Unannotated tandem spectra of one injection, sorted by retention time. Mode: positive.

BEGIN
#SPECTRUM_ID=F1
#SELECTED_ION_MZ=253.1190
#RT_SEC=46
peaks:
139.049 27
164.019 31
170.140 25
193.050 23
197.105 20
207.058 22
218.005 23
234.954 40
243.162 22
253.118 100
END

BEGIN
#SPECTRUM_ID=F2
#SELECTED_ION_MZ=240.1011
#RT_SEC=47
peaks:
139.041 72
153.051 88
163.110 94
181.086 91
197.044 100
204.980 63
209.095 56
219.000 72
224.093 69
END

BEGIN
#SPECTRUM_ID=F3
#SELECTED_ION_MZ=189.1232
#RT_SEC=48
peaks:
86.095 10
103.040 12
119.031 10
132.103 100
143.120 32
144.121 10
149.955 11
171.025 11
172.099 10
189.127 52
END

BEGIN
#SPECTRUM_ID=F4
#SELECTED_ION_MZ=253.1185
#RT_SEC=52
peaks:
101.057 23
110.066 18
121.038 28
122.096 17
139.047 13
141.150 14
235.151 20
236.182 20
253.116 100
END

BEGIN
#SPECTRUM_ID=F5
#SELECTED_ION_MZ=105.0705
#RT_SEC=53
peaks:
103.050 7
105.071 100
END

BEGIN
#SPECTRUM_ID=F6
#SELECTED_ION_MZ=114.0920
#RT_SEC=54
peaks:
97.061 20
114.091 100
END

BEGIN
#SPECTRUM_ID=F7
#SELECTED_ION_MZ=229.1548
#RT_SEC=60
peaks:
101.055 23
107.082 25
116.068 20
149.061 18
153.090 20
161.134 18
173.096 19
174.108 22
210.138 18
229.154 100
END

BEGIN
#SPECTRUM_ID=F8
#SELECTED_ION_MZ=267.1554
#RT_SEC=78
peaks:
93.071 22
111.083 17
125.094 19
159.013 20
217.068 21
229.120 20
245.044 17
249.129 27
251.101 29
267.159 100
END

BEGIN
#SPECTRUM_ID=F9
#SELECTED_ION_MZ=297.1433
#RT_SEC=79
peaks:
98.066 30
109.100 32
136.118 37
137.061 25
141.074 23
183.152 26
184.108 29
243.208 27
277.113 27
297.143 100
END

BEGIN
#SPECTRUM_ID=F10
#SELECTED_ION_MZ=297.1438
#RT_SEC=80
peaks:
110.066 25
112.081 29
139.050 25
182.077 26
183.100 69
183.133 22
244.879 23
273.070 29
279.163 21
297.144 100
END

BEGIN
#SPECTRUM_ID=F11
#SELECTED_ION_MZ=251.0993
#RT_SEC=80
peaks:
84.962 100
101.059 95
110.076 74
136.077 90
137.070 64
148.061 80
166.089 46
198.943 44
234.941 49
235.133 62
END

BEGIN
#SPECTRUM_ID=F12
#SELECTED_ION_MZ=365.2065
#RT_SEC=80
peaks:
131.043 14
160.096 21
170.062 12
188.072 100
188.106 15
189.073 22
205.076 19
205.098 86
206.100 13
271.057 16
END

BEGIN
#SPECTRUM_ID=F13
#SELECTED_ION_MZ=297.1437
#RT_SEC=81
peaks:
139.047 14
141.072 15
178.096 11
182.974 13
183.100 100
183.133 12
191.073 12
229.104 14
233.067 11
297.142 29
END

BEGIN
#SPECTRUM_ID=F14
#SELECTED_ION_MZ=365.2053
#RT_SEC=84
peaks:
89.061 18
107.051 21
132.078 20
136.076 21
166.055 22
181.043 20
188.070 88
205.099 100
241.126 19
251.102 48
END

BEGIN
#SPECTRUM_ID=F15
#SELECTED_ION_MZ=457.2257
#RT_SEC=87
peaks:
118.085 36
183.110 16
184.124 17
211.063 19
229.122 100
229.159 18
229.207 19
231.092 18
239.068 20
325.101 22
END

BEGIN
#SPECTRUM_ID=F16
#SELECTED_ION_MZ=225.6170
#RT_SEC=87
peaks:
97.067 10
111.081 12
114.092 100
114.120 14
116.015 16
123.078 9
129.090 14
174.098 11
191.936 9
208.097 10
END

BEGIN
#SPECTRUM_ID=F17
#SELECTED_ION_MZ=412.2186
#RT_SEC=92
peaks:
110.065 11
143.082 18
156.075 63
183.100 23
211.152 13
229.113 11
249.110 13
389.029 13
394.208 22
412.217 100
END

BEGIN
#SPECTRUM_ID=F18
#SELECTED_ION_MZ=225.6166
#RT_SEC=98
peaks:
76.039 41
76.058 48
85.024 47
116.020 38
130.092 48
147.120 38
151.113 38
156.084 38
162.022 100
209.154 59
END

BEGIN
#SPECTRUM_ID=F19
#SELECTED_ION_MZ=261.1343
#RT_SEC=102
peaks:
126.054 47
132.105 41
144.079 100
159.096 42
167.106 56
185.119 49
227.059 44
243.147 66
245.092 93
247.008 56
END

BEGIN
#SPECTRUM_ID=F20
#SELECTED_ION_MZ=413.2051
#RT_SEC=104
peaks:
110.072 55
111.079 27
129.067 29
156.075 92
157.065 32
178.075 27
213.110 27
395.192 100
396.189 30
413.206 93
END

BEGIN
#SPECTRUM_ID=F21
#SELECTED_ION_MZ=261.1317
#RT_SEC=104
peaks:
132.101 12
137.091 15
143.106 13
165.097 14
169.110 12
191.139 14
214.110 19
242.066 16
246.095 19
261.132 100
END

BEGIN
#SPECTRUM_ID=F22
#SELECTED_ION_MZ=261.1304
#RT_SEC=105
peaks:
113.063 19
132.099 15
151.113 13
168.037 15
169.089 18
178.067 20
189.113 15
222.129 17
234.071 14
261.131 100
END

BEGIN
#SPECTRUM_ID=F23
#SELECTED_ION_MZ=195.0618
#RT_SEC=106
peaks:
111.085 23
120.082 29
124.040 38
138.058 20
151.093 19
152.064 19
177.080 11
195.064 100
END

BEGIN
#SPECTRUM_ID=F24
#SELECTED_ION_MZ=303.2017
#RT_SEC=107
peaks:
98.062 21
102.058 23
110.076 24
158.092 21
185.163 27
207.078 24
285.196 27
296.041 26
301.158 23
303.200 100
END

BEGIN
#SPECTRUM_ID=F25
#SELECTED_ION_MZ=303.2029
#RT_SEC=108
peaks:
143.109 13
158.093 17
175.098 15
184.074 29
186.972 15
263.080 14
267.186 14
268.147 19
293.166 23
303.200 100
END

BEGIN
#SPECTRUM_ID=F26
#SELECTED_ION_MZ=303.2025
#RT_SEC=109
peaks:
86.095 9
110.072 8
136.078 8
144.135 8
159.078 8
201.102 12
227.149 8
237.112 8
286.201 8
303.205 100
END

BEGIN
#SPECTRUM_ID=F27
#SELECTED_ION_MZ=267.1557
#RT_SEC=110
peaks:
129.106 30
147.115 27
152.044 18
159.078 19
177.114 22
215.144 17
227.020 18
248.117 23
250.154 17
267.155 100
END

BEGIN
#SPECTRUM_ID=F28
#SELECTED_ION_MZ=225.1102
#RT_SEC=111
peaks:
107.053 21
114.090 26
149.051 11
149.095 12
170.883 3
177.982 6
209.150 19
210.068 13
213.116 10
225.108 100
END

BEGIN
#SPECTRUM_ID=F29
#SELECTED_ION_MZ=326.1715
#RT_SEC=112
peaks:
109.105 16
132.986 16
136.072 17
160.094 17
183.141 17
196.099 21
200.065 18
239.086 20
316.141 22
326.171 100
END

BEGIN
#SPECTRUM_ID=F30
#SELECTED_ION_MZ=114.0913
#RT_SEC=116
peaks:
101.159 7
114.092 100
END

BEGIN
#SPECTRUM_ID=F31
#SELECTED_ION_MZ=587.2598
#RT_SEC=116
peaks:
201.054 35
201.121 30
227.105 29
257.148 30
267.192 30
297.139 44
312.191 45
313.117 100
314.125 32
587.256 98
END

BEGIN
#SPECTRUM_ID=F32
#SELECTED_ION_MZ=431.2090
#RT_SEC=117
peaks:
111.083 22
129.066 34
147.073 27
185.023 20
201.057 49
257.151 100
268.095 32
275.161 72
329.113 32
373.103 20
END

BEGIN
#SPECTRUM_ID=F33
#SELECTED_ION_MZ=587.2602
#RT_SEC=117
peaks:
215.034 18
263.064 20
296.112 19
297.145 25
312.203 19
313.117 100
314.123 33
314.199 21
315.083 24
587.255 27
END

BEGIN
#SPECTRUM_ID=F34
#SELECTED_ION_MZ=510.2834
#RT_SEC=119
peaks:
111.081 18
147.076 12
211.146 7
236.133 14
239.140 7
240.124 10
257.149 76
258.153 19
275.161 100
276.163 20
END

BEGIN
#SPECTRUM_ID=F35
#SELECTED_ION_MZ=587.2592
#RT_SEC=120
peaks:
201.057 25
275.161 23
297.144 32
311.157 63
312.194 31
313.118 100
316.189 24
384.175 22
452.202 22
587.256 29
END

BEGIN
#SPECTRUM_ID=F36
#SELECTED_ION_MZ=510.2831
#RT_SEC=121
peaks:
111.081 10
129.065 14
130.051 9
147.076 9
236.130 13
257.152 58
258.151 15
275.162 100
276.163 13
297.143 13
END

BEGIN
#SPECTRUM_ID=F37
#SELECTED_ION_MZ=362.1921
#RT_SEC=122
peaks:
111.080 77
128.105 63
181.049 33
239.140 100
257.151 96
325.084 37
326.160 37
327.161 40
335.934 28
345.162 52
END

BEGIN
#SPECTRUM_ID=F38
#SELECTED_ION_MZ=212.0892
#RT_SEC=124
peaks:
91.053 21
105.037 12
106.033 23
147.069 10
149.065 20
150.057 21
160.029 17
171.149 24
193.121 14
212.093 100
END

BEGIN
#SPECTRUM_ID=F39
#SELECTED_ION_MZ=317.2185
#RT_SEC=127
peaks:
95.086 6
118.087 5
163.140 5
172.114 6
172.138 5
189.135 10
215.115 6
282.176 12
299.206 5
317.220 100
END

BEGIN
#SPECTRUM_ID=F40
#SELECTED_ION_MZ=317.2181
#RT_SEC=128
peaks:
126.104 9
149.059 9
172.109 9
189.132 10
199.123 7
199.146 9
201.122 9
210.098 7
239.179 8
317.219 100
END

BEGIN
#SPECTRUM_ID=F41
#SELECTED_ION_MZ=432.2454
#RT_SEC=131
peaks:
128.108 14
133.097 19
176.103 100
233.078 23
239.141 50
257.151 16
270.113 46
397.203 17
414.233 47
432.245 32
END

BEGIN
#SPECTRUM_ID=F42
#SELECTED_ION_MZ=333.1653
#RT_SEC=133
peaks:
111.081 27
130.052 29
137.059 56
149.060 30
188.056 37
203.151 40
205.088 34
277.080 27
315.157 100
316.155 58
END

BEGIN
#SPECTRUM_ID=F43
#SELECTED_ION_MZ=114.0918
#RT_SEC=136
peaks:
96.081 21
114.091 100
END

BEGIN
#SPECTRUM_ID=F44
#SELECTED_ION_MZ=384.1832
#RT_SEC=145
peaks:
119.089 15
195.116 17
199.109 13
199.151 35
207.141 22
269.191 14
286.216 47
287.213 14
304.256 13
384.186 100
END

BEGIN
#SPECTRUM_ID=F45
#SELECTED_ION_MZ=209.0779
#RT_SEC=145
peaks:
86.096 20
99.045 14
110.069 24
119.085 12
122.092 11
137.061 16
138.063 12
149.059 18
166.088 10
209.078 100
END

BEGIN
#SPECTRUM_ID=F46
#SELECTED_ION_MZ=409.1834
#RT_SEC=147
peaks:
95.088 25
129.086 22
129.101 23
162.020 24
209.076 32
209.135 23
268.085 40
278.160 23
384.845 23
409.184 100
END

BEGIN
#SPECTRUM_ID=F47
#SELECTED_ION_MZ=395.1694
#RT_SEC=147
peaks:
111.083 11
149.097 6
156.079 13
177.034 7
178.011 7
218.083 17
267.113 12
291.116 11
393.157 7
393.209 100
END

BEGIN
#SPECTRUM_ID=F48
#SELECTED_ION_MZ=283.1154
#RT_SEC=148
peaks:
86.071 24
95.084 28
115.086 25
172.059 38
240.152 31
249.120 27
260.011 28
265.144 48
267.163 31
283.115 100
END

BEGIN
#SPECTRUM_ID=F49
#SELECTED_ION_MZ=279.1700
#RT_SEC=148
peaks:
106.072 48
109.067 51
112.085 49
113.061 52
120.085 100
189.069 55
204.024 49
233.164 83
247.096 60
261.053 55
END

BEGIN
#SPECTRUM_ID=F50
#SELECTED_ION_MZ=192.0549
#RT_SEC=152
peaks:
117.092 54
129.049 54
133.105 93
146.081 98
147.043 54
147.081 56
161.066 100
172.952 54
173.062 85
175.061 59
END

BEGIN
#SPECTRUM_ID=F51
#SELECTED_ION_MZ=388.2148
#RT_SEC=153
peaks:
98.102 19
127.087 19
129.101 20
134.992 20
172.123 19
181.126 20
246.120 25
253.099 26
271.126 23
388.217 100
END

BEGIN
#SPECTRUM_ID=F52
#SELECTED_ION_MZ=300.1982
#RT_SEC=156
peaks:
116.015 56
119.055 69
123.114 70
137.061 100
146.090 56
165.089 63
179.057 72
215.095 61
245.050 57
245.122 69
END

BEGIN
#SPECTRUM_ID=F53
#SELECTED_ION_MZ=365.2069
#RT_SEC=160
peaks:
110.074 35
125.096 25
139.052 30
145.031 35
162.028 28
178.057 28
234.125 100
251.085 34
349.050 26
365.202 56
END

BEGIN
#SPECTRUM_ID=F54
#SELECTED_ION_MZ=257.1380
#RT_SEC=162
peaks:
98.098 21
99.043 21
130.053 23
136.081 21
147.072 17
163.077 22
181.091 19
211.090 45
221.077 23
257.140 100
END

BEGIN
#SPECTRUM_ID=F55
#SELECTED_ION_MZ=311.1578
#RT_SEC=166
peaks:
120.085 7
121.040 8
169.055 10
170.070 7
225.098 8
292.076 8
293.150 17
295.161 8
305.117 7
311.160 100
END

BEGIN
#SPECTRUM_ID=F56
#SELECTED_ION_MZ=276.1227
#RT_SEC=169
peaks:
111.082 100
112.083 30
169.056 18
203.034 30
221.042 39
228.094 23
246.100 21
251.107 17
269.118 43
270.119 18
END

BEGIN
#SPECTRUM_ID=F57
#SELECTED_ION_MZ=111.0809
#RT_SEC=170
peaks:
111.037 11
111.052 9
111.081 100
111.344 6
END

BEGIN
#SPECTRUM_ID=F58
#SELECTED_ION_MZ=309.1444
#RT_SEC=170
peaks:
95.084 11
115.075 11
124.127 12
171.092 13
193.138 18
223.136 12
265.171 12
291.142 16
292.132 14
309.145 100
END

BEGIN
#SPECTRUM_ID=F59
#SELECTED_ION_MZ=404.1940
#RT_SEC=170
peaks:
111.082 45
129.069 100
166.053 52
220.083 41
227.163 55
257.151 45
269.116 44
287.122 73
351.152 36
387.186 47
END

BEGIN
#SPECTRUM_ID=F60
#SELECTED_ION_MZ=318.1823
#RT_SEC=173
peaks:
130.067 35
130.090 28
155.072 43
159.094 53
177.052 70
183.055 31
283.149 39
301.154 46
302.172 36
318.182 100
END

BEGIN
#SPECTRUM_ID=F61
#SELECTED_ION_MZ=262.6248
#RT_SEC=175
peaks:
121.042 34
125.096 30
139.050 46
143.105 46
172.104 39
202.116 45
227.126 50
227.164 100
245.142 68
251.136 53
END

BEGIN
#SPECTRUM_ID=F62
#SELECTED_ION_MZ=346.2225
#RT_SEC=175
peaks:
97.026 7
99.068 7
125.098 9
139.050 13
221.118 8
269.139 19
311.214 7
333.093 7
335.686 10
346.224 100
END

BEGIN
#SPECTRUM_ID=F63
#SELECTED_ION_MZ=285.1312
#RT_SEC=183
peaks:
75.029 4
99.045 5
123.031 4
129.057 4
140.108 4
165.068 4
266.115 5
267.161 4
268.162 5
285.131 100
END

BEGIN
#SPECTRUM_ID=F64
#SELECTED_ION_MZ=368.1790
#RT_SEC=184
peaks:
163.193 14
211.089 13
218.132 28
225.122 13
236.139 100
313.148 12
319.698 17
324.100 12
349.160 18
366.201 12
END

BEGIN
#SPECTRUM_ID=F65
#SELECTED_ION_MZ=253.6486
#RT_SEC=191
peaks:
99.079 30
116.018 44
122.099 29
144.013 83
162.025 100
162.114 44
186.134 29
193.139 37
235.136 37
244.153 35
END

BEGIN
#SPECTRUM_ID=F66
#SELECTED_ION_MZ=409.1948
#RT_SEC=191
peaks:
103.056 18
104.107 60
110.078 19
139.051 57
184.073 100
187.122 21
303.672 20
400.197 18
407.200 26
409.197 59
END

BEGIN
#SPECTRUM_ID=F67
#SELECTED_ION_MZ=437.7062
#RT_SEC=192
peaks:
121.039 20
139.050 24
176.987 20
184.074 100
201.058 18
201.100 24
378.189 17
428.696 35
435.257 26
437.701 71
END

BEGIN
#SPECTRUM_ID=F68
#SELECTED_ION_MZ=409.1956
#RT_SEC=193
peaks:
86.094 63
135.084 74
139.047 66
141.072 58
156.108 56
184.076 77
316.141 58
328.930 61
390.389 56
407.203 100
END

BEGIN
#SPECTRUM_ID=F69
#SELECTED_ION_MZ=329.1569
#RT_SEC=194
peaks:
105.033 20
109.063 20
187.138 22
192.098 20
225.074 21
251.144 24
293.175 29
321.671 20
327.227 26
329.154 100
END

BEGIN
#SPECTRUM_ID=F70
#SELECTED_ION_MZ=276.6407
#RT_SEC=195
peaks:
88.040 39
95.060 34
121.039 37
139.051 100
150.060 38
185.112 44
187.081 36
232.180 78
251.137 40
260.133 44
END

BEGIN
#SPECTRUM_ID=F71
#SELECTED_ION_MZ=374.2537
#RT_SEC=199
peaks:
85.030 8
125.096 4
127.108 5
135.118 8
145.051 7
153.104 4
171.138 10
199.174 5
297.175 7
374.254 100
END

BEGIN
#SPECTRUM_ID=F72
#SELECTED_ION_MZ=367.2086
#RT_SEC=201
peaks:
109.105 9
181.059 12
184.075 14
214.083 9
233.113 9
251.128 37
291.158 13
309.168 23
349.197 14
367.207 100
END

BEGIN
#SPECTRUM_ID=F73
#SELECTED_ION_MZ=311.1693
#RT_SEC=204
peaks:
83.051 46
105.002 74
131.089 51
156.079 100
178.134 49
183.131 61
211.132 54
223.157 57
281.062 57
311.169 77
END

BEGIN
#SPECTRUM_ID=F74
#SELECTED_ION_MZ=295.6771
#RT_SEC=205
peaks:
85.028 30
99.081 65
116.016 26
144.100 20
162.023 89
207.158 91
244.166 37
251.200 25
279.168 36
295.678 100
END

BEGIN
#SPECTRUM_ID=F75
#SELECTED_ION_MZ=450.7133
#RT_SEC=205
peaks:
104.108 50
121.037 14
184.073 92
185.080 9
295.146 12
295.687 11
390.197 9
441.705 12
442.206 17
450.714 100
END

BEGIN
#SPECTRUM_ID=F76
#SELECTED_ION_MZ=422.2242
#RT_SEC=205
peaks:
99.049 14
104.109 13
128.107 20
171.076 25
184.073 25
231.112 13
239.139 100
240.142 12
257.150 35
404.218 12
END

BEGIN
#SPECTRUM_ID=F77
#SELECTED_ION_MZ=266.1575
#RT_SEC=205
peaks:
85.026 58
99.078 100
109.096 60
123.027 57
133.064 63
151.142 52
157.048 72
162.120 78
205.051 52
249.155 58
END

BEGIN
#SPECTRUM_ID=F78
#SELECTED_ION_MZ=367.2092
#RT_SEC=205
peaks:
177.032 23
184.072 28
211.138 21
251.127 43
265.140 22
283.143 22
293.134 31
331.186 32
365.194 76
367.210 100
END

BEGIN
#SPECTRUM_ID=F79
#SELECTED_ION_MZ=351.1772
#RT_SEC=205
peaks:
155.976 61
205.091 55
235.092 64
244.119 56
277.103 64
281.135 59
302.129 62
333.201 88
349.160 73
351.175 100
END

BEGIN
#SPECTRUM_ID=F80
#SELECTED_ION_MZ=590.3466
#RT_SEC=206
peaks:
144.106 31
171.009 30
209.149 24
279.151 20
294.203 21
299.063 21
311.091 20
325.073 21
586.330 21
590.346 100
END

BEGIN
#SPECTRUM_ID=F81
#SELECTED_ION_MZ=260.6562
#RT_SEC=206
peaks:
76.036 53
111.081 34
116.016 76
116.051 36
144.012 41
162.024 100
200.144 49
210.089 40
230.139 46
252.145 68
END

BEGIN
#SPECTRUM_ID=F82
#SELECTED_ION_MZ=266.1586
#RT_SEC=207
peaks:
85.008 46
86.034 46
95.088 44
122.026 100
124.120 46
145.062 48
179.100 46
206.152 52
208.122 52
258.167 69
END

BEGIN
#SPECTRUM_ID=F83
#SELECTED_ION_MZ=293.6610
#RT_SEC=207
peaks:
85.029 55
110.074 38
116.017 51
123.079 44
127.113 37
144.015 37
162.023 55
179.050 100
246.180 39
253.148 53
END

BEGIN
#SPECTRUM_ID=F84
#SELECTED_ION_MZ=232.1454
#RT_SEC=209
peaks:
86.031 54
86.992 78
105.001 100
106.023 52
144.102 64
203.071 51
209.139 74
215.135 58
217.130 52
224.133 58
END

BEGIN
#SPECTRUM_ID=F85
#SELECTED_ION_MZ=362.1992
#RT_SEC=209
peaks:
99.077 24
122.027 64
123.079 51
141.092 100
181.051 27
183.097 26
207.109 25
209.051 23
226.160 25
240.177 24
END

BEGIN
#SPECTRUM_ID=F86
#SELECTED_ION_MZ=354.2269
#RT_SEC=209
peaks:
125.121 32
178.118 31
184.075 96
184.099 34
193.124 30
232.189 32
255.131 28
300.135 31
352.224 36
354.228 100
END

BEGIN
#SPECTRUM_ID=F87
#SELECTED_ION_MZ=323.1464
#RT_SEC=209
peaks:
85.027 20
118.062 23
121.060 18
163.077 24
169.126 24
213.093 19
235.136 19
261.194 18
271.218 32
323.146 100
END

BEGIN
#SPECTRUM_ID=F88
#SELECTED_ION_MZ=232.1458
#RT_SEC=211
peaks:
105.002 57
147.081 69
151.077 98
181.160 53
184.097 71
185.111 50
191.046 55
197.121 100
198.090 59
215.125 69
END

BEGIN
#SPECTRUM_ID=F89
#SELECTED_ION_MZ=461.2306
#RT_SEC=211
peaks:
173.060 22
175.074 19
179.110 17
195.045 28
201.055 43
211.147 17
213.108 18
243.028 19
459.221 100
461.228 64
END

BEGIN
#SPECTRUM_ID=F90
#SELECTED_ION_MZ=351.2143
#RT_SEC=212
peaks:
103.077 29
104.110 36
124.009 30
166.066 31
202.161 30
240.001 29
293.132 30
338.238 31
349.203 51
351.210 100
END

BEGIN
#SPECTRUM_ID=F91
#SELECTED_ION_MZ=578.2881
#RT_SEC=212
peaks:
162.023 32
285.154 36
339.183 33
349.162 37
357.144 32
439.247 35
457.277 47
533.288 34
561.285 49
578.294 100
END

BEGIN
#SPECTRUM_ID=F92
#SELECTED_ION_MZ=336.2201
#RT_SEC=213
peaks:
97.100 91
118.010 57
130.868 57
149.097 64
162.027 100
184.075 80
265.051 59
289.959 61
325.105 71
336.217 59
END

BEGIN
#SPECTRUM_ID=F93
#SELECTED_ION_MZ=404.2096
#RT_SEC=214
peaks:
120.996 55
122.028 72
138.026 57
181.164 70
203.096 55
231.182 100
249.159 65
250.186 62
267.194 66
404.211 65
END

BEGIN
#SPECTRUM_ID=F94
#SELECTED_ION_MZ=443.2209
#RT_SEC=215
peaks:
103.077 15
188.041 12
189.033 18
226.091 15
270.080 13
329.117 97
330.121 17
331.131 84
332.135 11
443.221 100
END

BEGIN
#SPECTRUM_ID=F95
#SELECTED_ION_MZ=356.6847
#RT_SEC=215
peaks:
104.109 39
109.065 22
111.080 59
128.108 51
184.073 100
239.141 91
240.143 38
244.066 22
355.171 28
356.683 20
END

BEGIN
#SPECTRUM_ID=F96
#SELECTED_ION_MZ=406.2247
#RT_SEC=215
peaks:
117.070 57
133.101 62
138.021 78
221.139 81
237.116 53
247.152 59
264.160 51
267.197 62
404.212 100
406.226 54
END

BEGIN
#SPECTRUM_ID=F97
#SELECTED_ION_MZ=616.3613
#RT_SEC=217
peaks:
162.023 45
283.167 47
284.167 56
285.185 42
308.172 42
309.176 38
333.173 46
335.199 100
614.250 71
616.362 87
END

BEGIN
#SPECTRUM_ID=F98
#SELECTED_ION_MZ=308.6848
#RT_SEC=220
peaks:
83.085 45
99.083 42
144.010 34
162.022 89
162.139 41
179.049 100
181.047 35
257.180 35
291.156 32
308.688 36
END

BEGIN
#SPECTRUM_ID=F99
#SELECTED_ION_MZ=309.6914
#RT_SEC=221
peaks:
107.054 26
139.050 39
143.101 27
162.022 97
179.047 100
181.050 44
244.150 23
250.136 26
281.194 34
308.153 34
END

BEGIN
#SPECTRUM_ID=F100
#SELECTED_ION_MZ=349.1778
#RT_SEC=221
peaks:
88.057 55
107.088 53
113.058 69
144.013 55
149.134 51
153.130 75
162.022 100
251.094 55
332.152 89
347.202 92
END

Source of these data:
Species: Homo sapiens
Mass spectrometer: maXis
Preparation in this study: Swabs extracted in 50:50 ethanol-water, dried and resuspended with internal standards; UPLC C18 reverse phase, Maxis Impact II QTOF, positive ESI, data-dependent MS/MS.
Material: skin swab, armpit
Method: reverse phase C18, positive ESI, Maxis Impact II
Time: Week 9
Clinical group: healthy
Study: Lululemon clothes study
MassIVE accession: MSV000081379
